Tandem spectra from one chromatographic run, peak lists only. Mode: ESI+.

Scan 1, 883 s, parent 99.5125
97.010:100, 88.004:31, 98.007:20, 89.001:10, 74.937:8, 93.002:6, 94.943:6, 96.011:5, 93.111:4

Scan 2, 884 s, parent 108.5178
98.014:100, 97.010:80, 87.015:64, 96.009:61, 88.005:40, 106.018:35, 95.013:25

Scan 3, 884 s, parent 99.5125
97.011:100, 88.003:30, 96.011:30, 89.004:13, 78.000:9, 79.000:9, 87.004:9, 98.006:8, 74.942:8, 85.944:7, 92.947:7, 83.997:6, 91.035:4

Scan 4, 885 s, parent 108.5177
98.013:100, 96.010:27, 87.005:26, 90.948:20, 106.015:19, 77.997:15, 104.021:15, 79.008:14, 98.951:12, 100.006:11, 86.027:10, 92.948:8, 88.000:6

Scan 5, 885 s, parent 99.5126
97.009:100, 88.005:46, 87.005:25, 98.007:11, 96.005:6, 97.098:5, 74.935:4, 92.945:3

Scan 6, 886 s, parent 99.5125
97.010:100, 87.005:92, 96.010:92, 88.006:31, 98.008:30, 79.049:6, 76.934:5, 79.995:5, 77.999:5, 74.938:4

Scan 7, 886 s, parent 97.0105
87.005:100, 90.946:30, 94.014:13, 77.998:11, 86.008:9

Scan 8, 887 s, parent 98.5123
96.009:100, 87.005:76, 97.009:16, 90.948:9, 77.999:7, 86.005:6, 88.005:6, 95.012:5, 82.000:1, 84.000:1, 86.913:1, 87.035:1, 96.983:1, 86.966:1

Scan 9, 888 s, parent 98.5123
87.004:100, 96.009:88, 97.010:23, 86.007:6, 90.948:6, 77.997:4, 88.005:3, 95.010:2, 96.062:2, 89.002:1

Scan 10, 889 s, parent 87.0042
87.004:100, 77.001:83, 85.009:47

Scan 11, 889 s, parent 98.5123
96.010:100, 87.004:92, 97.009:11, 90.947:7, 86.005:7, 77.999:5, 95.012:5, 88.004:3, 95.035:2, 91.972:1

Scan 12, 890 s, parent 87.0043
87.004:100, 78.999:12

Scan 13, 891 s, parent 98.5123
87.005:100, 96.010:100, 86.007:11, 97.010:9, 77.998:5, 90.948:4, 95.014:3, 88.004:2, 77.002:2, 90.008:1, 87.037:1

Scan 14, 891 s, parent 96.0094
86.007:100, 81.033:29, 90.039:24, 87.006:23, 85.006:16

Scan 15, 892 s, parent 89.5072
87.004:100, 77.998:6, 86.006:6, 79.002:1

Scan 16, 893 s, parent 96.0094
86.007:100, 93.041:61, 94.011:61, 77.003:59

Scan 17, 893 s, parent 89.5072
87.004:100, 86.007:9, 77.999:9

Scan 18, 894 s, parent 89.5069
87.004:100, 78.000:8, 86.007:7, 77.001:2, 82.996:2, 87.037:1

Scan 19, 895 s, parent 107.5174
86.006:100, 95.012:85, 87.004:79, 96.009:51, 77.004:35, 96.030:22, 95.031:18, 77.996:13, 81.998:13, 86.029:8, 97.954:8

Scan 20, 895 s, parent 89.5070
87.004:100, 86.007:8, 77.999:4, 88.005:2, 87.041:1

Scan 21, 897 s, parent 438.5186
160.043:100, 161.092:75, 163.107:71, 438.517:51, 402.682:32, 114.057:32, 114.041:30, 259.071:27, 400.137:26, 106.064:25, 98.060:24, 97.031:22, 351.172:20, 336.655:20

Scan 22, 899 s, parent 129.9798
113.964:100, 90.946:93, 114.973:49, 118.966:29, 116.970:19, 126.965:14, 100.949:13, 88.951:11, 100.938:11, 125.956:10, 86.008:10, 97.014:10, 117.979:9, 78.995:8

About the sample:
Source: Mus musculus
Acquired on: maXis
Preparation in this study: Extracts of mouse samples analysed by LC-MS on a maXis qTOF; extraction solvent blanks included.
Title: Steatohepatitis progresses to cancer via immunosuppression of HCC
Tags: HCC, NAFLD, NASH
